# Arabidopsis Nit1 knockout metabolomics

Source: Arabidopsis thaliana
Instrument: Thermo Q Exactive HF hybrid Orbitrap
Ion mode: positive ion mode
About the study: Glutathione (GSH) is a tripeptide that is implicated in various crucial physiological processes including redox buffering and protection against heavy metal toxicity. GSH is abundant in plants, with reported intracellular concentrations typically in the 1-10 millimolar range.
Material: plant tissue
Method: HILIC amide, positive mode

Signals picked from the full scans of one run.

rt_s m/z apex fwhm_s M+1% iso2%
591 95.044 4.5e6 4 - -
591 94.546 3.2e6 6 - -
591 410.924 2.1e6 7 - -
591 327.985 2.0e6 7 - -
591 402.937 1.4e6 6 - -
591 124.041 1.3e6 3 - -
591 451.950 1.2e6 5 43 44
591 582.895 9.6e5 4 - -
591 516.918 9.5e5 4 48 -
591 583.895 9.2e5 6 - -
591 498.907 8.3e5 7 - -
591 384.927 6.3e5 6 - -
592 171.044 2.9e6 9 6 -
592 698.874 5.8e5 4 71 57
592 611.890 5.2e5 7 - -
592 146.030 4.0e6 5 - -
592 83.039 3.2e6 4 - -
592 129.023 3.1e6 9 - -
592 323.092 1.4e6 9 - -
592 130.023 1.0e6 9 - -
592 316.951 8.9e5 6 31 -
592 298.941 7.6e5 5 - -
592 214.101 7.3e5 17 - -
592 128.024 7.2e5 5 - -
592 92.541 6.8e5 5 - -
592 304.970 6.0e5 7 - -
592 333.965 6.0e5 6 - -
593 164.067 8.6e5 7 - -
594 111.012 4.6e6 5 - -
594 113.010 8.2e5 10 - -
594 128.014 6.3e5 6 - -
594 74.097 2.7e6 14 - -
595 170.050 5.7e5 7 - -
595 168.026 7.8e5 19 - -
596 83.039 6.5e5 3 - -
596 110.005 5.5e5 5 - -
598 214.080 5.8e5 2 - -
598 160.181 1.7e6 3 - -
598 75.092 9.4e5 5 - -
599 214.140 2.9e6 3 12 15
599 84.081 2.8e6 5 4 -
599 144.048 7.6e5 3 - -
599 148.331 7.4e5 2 - -
600 61.040 1.0e6 16 - -
600 79.021 8.3e5 8 - -
600 328.121 6.6e5 2 - -
600 118.086 2.3e6 14 - -
601 118.065 1.9e6 16 - -
601 304.151 1.8e6 3 15 -
602 77.039 5.1e5 5 - -
603 214.102 8.2e5 9 - -
605 118.086 3.1e6 6 5 -
605 74.097 2.8e6 4 5 -
606 214.080 8.6e5 6 - -
606 216.095 6.0e5 17 - -
607 74.097 2.5e6 11 5 -
607 118.065 1.9e6 15 - -
608 280.994 9.0e5 3 - -
608 84.081 2.0e6 4 - -
608 239.967 1.9e6 3 - -
608 125.980 1.4e6 7 - -
608 257.977 1.2e6 3 - -
608 144.031 8.3e5 2 - -
609 230.118 9.5e5 3 - -
609 148.349 8.1e5 3 - -
609 75.092 6.9e5 3 - -
609 144.030 6.2e5 3 - -
609 734.750 1.1e6 5 - -
609 298.042 9.9e5 2 - -
609 80.989 5.9e5 6 - -
609 690.283 5.8e5 3 - -
609 70.013 4.6e6 2 - -
609 88.953 4.2e6 2 - -
609 218.911 3.7e6 8 - -
609 439.373 3.5e6 4 6 -
609 504.352 1.9e6 5 - -
609 236.921 1.9e6 5 - -
609 100.033 1.7e6 5 - -
609 264.950 1.7e6 5 - -
609 365.389 1.2e6 4 - -
609 495.347 1.2e6 4 - -
609 316.053 1.1e6 10 - -
609 369.925 8.7e5 4 - -
609 608.785 5.7e5 3 - -
609 450.376 5.4e5 3 - -
609 146.652 5.4e5 4 - -
609 145.681 5.2e5 3 - -
610 81.521 3.1e6 5 - -
610 348.869 1.5e6 5 - -
610 430.368 1.1e6 4 - -
610 155.505 1.1e6 2 - -
610 427.865 7.5e5 3 - -
610 460.388 5.6e5 4 - -
610 97.991 5.1e6 5 - -
610 259.937 5.1e6 6 5 -
610 171.006 4.4e6 7 - -
610 406.416 4.0e6 2 - -
610 604.792 3.9e6 5 - -
610 450.881 3.3e6 2 - -
610 339.069 1.8e6 10 - -
610 300.964 1.6e6 5 - -
610 91.028 1.6e6 5 - -
610 645.818 1.6e6 3 - -
610 111.541 1.5e6 3 - -
610 122.547 1.4e6 3 - -
610 330.430 1.4e6 4 20 -
610 102.536 1.3e6 4 - -
610 471.394 1.2e6 3 - -
610 63.985 1.1e6 6 - -
610 569.331 1.0e6 4 - -
610 341.938 9.7e5 3 - -
610 276.458 9.5e5 3 - -
610 524.866 9.4e5 3 - -
610 350.442 8.5e5 3 - -
610 158.928 8.3e5 5 - -
610 171.992 7.4e5 4 - -
610 63.986 7.3e5 7 - -
610 188.062 7.1e5 2 - -
610 176.554 6.9e5 5 - -
610 516.363 6.7e5 3 - -
610 92.522 6.5e5 4 - -
610 133.976 6.3e5 9 - -
610 343.434 6.2e5 3 - -
610 263.935 5.4e5 3 - -
611 383.400 5.1e6 5 5 19
611 318.421 4.4e6 5 - -
611 380.897 3.5e6 7 - -
611 374.395 2.8e6 5 - -
611 459.887 2.5e6 3 - -
611 320.923 2.5e6 5 - -
611 448.379 2.5e6 4 - -
611 338.934 2.2e6 3 - -
611 389.895 2.1e6 5 - -
611 309.415 1.6e6 5 - -
611 580.840 1.5e6 3 - -
611 478.827 1.4e6 3 - -
611 366.879 1.3e6 5 - -
611 140.918 1.2e6 7 - -
611 622.802 1.1e6 5 - -
611 383.901 9.1e5 5 30 -
611 353.420 8.2e5 2 - -
611 300.410 8.0e5 2 - -
611 513.358 8.0e5 4 - -
611 234.933 6.6e5 5 - -
611 320.417 6.1e5 3 - -
611 439.875 6.1e5 3 35 -
611 318.922 5.8e5 2 - -
611 68.487 5.2e5 5 - -
611 409.855 5.1e5 4 - -
611 88.953 3.9e6 8 - -
611 277.948 2.3e6 7 - -
611 162.008 1.8e6 9 - -
611 605.010 1.4e6 2 - -
611 126.984 1.1e6 7 - -
611 61.008 1.1e6 5 - -
611 405.010 1.0e6 2 - -
611 395.409 1.0e6 2 51 -
611 341.912 1.0e6 2 - -
611 327.426 9.4e5 4 - -
611 407.906 8.7e5 4 75 -
611 267.928 8.6e5 2 - -
611 108.536 7.4e5 4 - -
611 288.441 7.2e5 2 - -
611 584.089 6.5e5 1 - -
611 519.853 6.2e5 3 - -
611 348.933 2.8e6 3 - -
611 325.917 2.6e6 3 - -
611 236.985 2.4e6 3 - -
611 260.002 1.9e6 2 - -
611 307.906 1.8e6 3 - -
611 391.859 1.8e6 3 - -
611 168.010 1.5e6 6 - -
611 409.869 1.4e6 2 - -
611 432.886 1.1e6 2 - -
611 139.018 1.1e6 3 - -
611 560.326 1.0e6 4 - -
611 350.832 9.6e5 3 - -
611 186.027 9.5e5 3 - -
611 302.927 8.9e5 1 - -
611 397.886 7.8e5 3 - -
611 209.043 6.5e5 4 - -
611 406.917 5.7e5 3 - -
611 284.891 5.6e5 2 - -
611 453.860 5.5e5 2 - -
611 175.003 5.4e5 6 - -
611 517.857 5.3e5 3 - -
612 177.948 2.6e6 3 - -
612 195.959 2.1e6 3 - -
612 276.933 1.0e6 2 - -
612 386.378 7.3e5 2 - -
612 77.039 6.2e5 2 - -
612 368.843 6.1e5 2 - -
612 185.559 5.1e5 3 - -
612 213.969 9.8e5 1 - -
612 125.992 2.2e6 6 - -
612 147.990 1.2e6 8 - -
612 184.003 8.5e5 58 - -
613 167.020 9.9e5 8 - -
614 125.991 3.7e6 7 - -
614 146.172 1.1e6 15 - -
614 126.013 5.3e5 5 - -
615 125.994 8.7e5 6 - -
615 77.039 5.8e5 3 - -
615 125.992 1.6e6 8 - -
616 125.982 1.1e6 3 - -
616 308.218 9.6e5 7 10 -
616 146.158 8.3e5 5 - -
616 79.021 6.0e5 4 - -
616 167.005 5.7e5 5 - -
616 146.160 7.6e5 2 - -
616 132.903 5.4e5 4 - -
617 77.039 6.6e5 3 - -
617 111.039 2.0e6 2 - -
618 142.977 7.2e5 67 - -
619 118.065 1.7e6 4 - -
619 99.531 3.5e6 2 - -
620 126.990 3.4e6 6 - -
620 77.039 5.9e5 3 - -
620 128.019 9.7e5 17 - -
621 99.531 2.8e6 5 - -
621 88.953 1.3e6 5 - -
623 72.081 1.2e6 2 - -
623 77.039 6.7e5 4 - -
623 214.105 5.2e5 11 - -
624 146.064 2.8e6 10 8 -
625 184.074 1.0e6 56 - -
625 146.172 7.1e5 16 - -
625 102.128 6.5e5 21 - -
625 118.065 1.9e6 6 - -
626 74.097 3.0e6 13 - -
627 146.173 6.8e5 6 - -
628 163.133 2.5e6 149 - -
629 72.081 1.2e6 8 - -
632 74.097 2.8e6 3 - -
634 88.076 2.8e6 21 - -
634 118.065 2.0e6 7 - -
634 129.139 4.5e6 7 - -
635 88.076 2.9e6 3 - -
639 214.080 9.7e5 29 - -
640 129.139 3.5e6 4 - -
640 74.097 2.7e6 10 - -
640 118.065 1.9e6 6 - -
641 72.081 1.0e6 10 - -
643 101.079 5.2e5 54 - -
643 84.960 4.1e6 4 - -
643 61.040 1.2e6 6 - -
644 129.139 3.1e6 15 - -
647 102.128 5.8e5 9 - -
648 84.960 3.8e6 7 - -
648 61.040 1.1e6 1 - -
649 146.064 2.8e6 4 - -
651 88.076 2.9e6 9 - -
651 61.040 1.3e6 6 - -
651 112.112 7.9e5 5 - -
651 72.081 7.8e5 6 3 -
652 146.064 2.8e6 1 - -
652 79.021 7.5e5 38 - -
653 88.076 2.9e6 3 - -
653 163.133 2.7e6 50 - -
654 214.078 1.1e6 114 - -
655 61.040 1.2e6 3 - -
656 72.081 6.6e5 1 - -
656 102.128 5.1e5 5 6 -
656 112.112 9.0e5 5 - -
657 118.086 3.3e6 46 - -
657 74.097 2.6e6 4 - -
657 118.065 1.8e6 18 - -
657 79.021 7.1e5 4 - -
657 72.081 8.3e5 15 - -
659 77.039 8.2e5 34 - -
659 88.076 2.8e6 3 - -
659 88.076 2.8e6 6 - -
660 74.097 2.2e6 3 - -
660 77.039 7.1e5 5 - -
661 146.064 2.8e6 11 - -
661 129.139 2.1e6 4 - -
661 79.021 6.2e5 3 - -
662 74.097 2.6e6 9 - -
662 118.065 1.6e6 2 - -
664 84.960 2.0e6 5 - -
664 118.065 1.8e6 3 - -
666 77.039 7.6e5 6 - -
667 84.960 1.9e6 3 - -
668 118.086 3.5e6 4 - -
668 79.021 6.6e5 3 - -
668 118.065 1.8e6 3 - -
669 84.960 1.8e6 9 - -
669 146.064 2.9e6 12 - -
669 61.040 1.5e6 9 - -
673 141.959 1.2e6 28 - -
673 74.097 2.3e6 5 - -
673 72.081 5.8e5 4 - -
673 118.065 1.7e6 5 - -
675 77.039 7.8e5 6 - -
675 72.081 5.5e5 3 - -
675 102.128 5.4e5 5 - -
676 233.112 6.6e5 139 - -
677 74.097 2.7e6 16 - -
679 146.064 3.3e6 5 - -
679 129.139 8.3e5 5 - -
680 118.065 1.7e6 2 - -
681 61.040 1.7e6 13 - -
682 88.076 2.9e6 26 - -
683 118.065 1.8e6 6 - -
683 129.139 7.3e5 17 - -
683 125.986 2.4e6 4 - -
684 146.980 5.7e5 29 4 -
686 79.021 8.2e5 4 - -
686 61.040 1.7e6 5 - -
686 141.959 1.4e6 18 - -
687 118.066 9.5e5 2 - -
687 77.039 7.4e5 6 - -
688 147.169 6.3e5 1 - -
689 146.064 2.9e6 17 - -
689 84.960 1.1e6 12 - -
690 79.021 7.5e5 2 - -
690 259.148 1.4e6 79 - -
691 146.980 5.7e5 7 5 -
691 125.986 2.1e6 5 - -
692 79.021 8.7e5 5 - -
693 88.076 2.8e6 5 - -
693 236.074 8.6e5 153 - -
695 141.959 1.7e6 28 - -
695 74.097 2.3e6 5 - -
695 61.040 1.8e6 5 - -
697 118.086 3.8e6 32 - -
697 88.076 2.8e6 3 - -
697 74.097 2.3e6 4 - -
697 125.986 1.9e6 5 - -
697 182.985 1.4e6 71 6 -
697 144.982 1.4e6 87 - -
697 79.021 7.6e5 3 - -
697 146.980 6.5e5 7 - -
697 242.983 6.3e5 51 10 -
698 214.099 1.1e6 10 10 -
699 141.001 2.4e6 155 - -
699 77.039 8.4e5 11 - -
701 84.960 8.1e5 3 - -
702 125.986 1.6e6 7 - -
703 79.021 7.9e5 7 - -
704 84.960 8.0e5 3 - -
706 74.097 2.2e6 3 - -
706 61.040 1.7e6 3 - -
706 118.065 1.6e6 5 - -
706 79.021 9.0e5 4 - -
706 146.980 6.2e5 45 - -
707 146.064 2.6e6 17 - -
708 125.986 1.3e6 6 - -
708 84.960 6.6e5 2 - -
709 79.021 9.7e5 5 - -
711 214.102 1.0e6 137 - -
712 84.960 6.8e5 6 - -
712 163.133 2.5e6 30 - -
713 79.021 7.4e5 2 - -
716 61.040 1.9e6 8 - -
716 125.986 1.1e6 2 - -
717 79.021 7.5e5 5 - -
719 199.976 5.9e5 80 - -
719 102.128 5.8e5 7 - -
719 61.040 1.9e6 5 - -
720 74.097 2.0e6 2 - -
720 79.021 8.2e5 3 - -
722 74.097 1.7e6 6 - -
723 125.986 8.6e5 3 3 -
724 77.039 7.5e5 6 - -
724 61.040 1.9e6 5 - -
725 118.065 1.7e6 4 - -
726 163.133 2.6e6 17 - -
727 77.039 7.0e5 5 - -
727 125.986 8.4e5 3 - -
727 61.040 1.7e6 1 - -
728 107.967 5.4e5 4 - -
729 74.097 1.6e6 7 - -
729 79.021 7.1e5 8 - -
730 107.967 6.0e5 3 - -
731 61.040 1.8e6 3 - -
732 79.021 7.1e5 13 - -
733 88.076 2.9e6 37 - -
734 61.040 1.9e6 4 - -
734 125.986 7.8e5 18 - -
734 118.065 1.9e6 9 - -
735 118.086 2.8e6 2 - -
735 77.039 7.2e5 7 - -
735 107.967 7.0e5 5 - -
736 88.076 2.9e6 4 - -
736 74.097 1.5e6 4 - -
736 214.099 8.7e5 7 - -
738 74.097 1.6e6 2 - -
738 102.128 5.4e5 14 - -
739 61.040 1.7e6 10 1 -
739 107.967 7.6e5 3 - -
740 77.039 7.4e5 15 - -
742 118.065 1.6e6 2 - -
742 107.967 7.9e5 3 - -
743 163.133 2.5e6 24 - -
743 79.021 7.7e5 2 - -
744 146.064 2.0e6 10 - -
744 74.097 1.6e6 7 - -
746 79.021 5.7e5 4 - -
748 88.076 2.8e6 3 - -
